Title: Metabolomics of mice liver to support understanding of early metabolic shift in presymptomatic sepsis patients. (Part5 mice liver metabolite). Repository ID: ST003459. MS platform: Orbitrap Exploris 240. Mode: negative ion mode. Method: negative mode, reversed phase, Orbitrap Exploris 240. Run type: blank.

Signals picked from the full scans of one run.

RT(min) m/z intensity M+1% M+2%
2.36 99.926 9.1e4 - -
2.36 134.895 8.5e4 - -
2.36 163.897 8.4e4 - -
2.36 102.934 7.6e4 - -
2.36 121.905 5.4e4 - -
2.36 98.939 5.0e4 - -
2.36 127.942 4.2e4 - -
2.36 145.924 3.8e4 - -
2.36 136.892 2.6e4 - -
2.44 102.934 8.4e4 - -
2.48 145.941 5.6e4 - -
2.53 99.926 4.7e4 - -
2.53 134.895 4.1e4 - -
2.58 130.940 2.3e4 - -
2.61 212.877 3.3e4 - -
2.62 267.887 4.1e4 - -
2.63 145.941 4.4e4 - -
2.67 234.856 2.4e4 - -
2.68 210.879 8.8e4 - -
2.68 230.843 6.9e4 - -
2.68 217.871 3.5e4 - -
2.70 163.897 9.3e4 - -
2.70 130.936 8.0e4 - -
2.70 98.939 6.5e4 - -
2.70 147.947 5.1e4 - -
2.70 142.914 4.8e4 - -
2.70 117.929 4.2e4 - -
2.70 199.851 3.3e4 - -
2.70 165.894 3.2e4 - -
2.70 120.908 2.8e4 - -
2.70 86.947 2.3e4 - -
2.71 102.934 7.6e4 - -
2.75 216.870 4.6e4 - -
2.77 145.941 4.8e4 - -
2.86 115.921 9.6e4 - -
2.86 99.926 9.2e4 - -
2.86 134.895 7.8e4 - -
2.86 130.936 6.8e4 - -
2.86 163.897 6.1e4 - -
2.86 98.939 5.8e4 - -
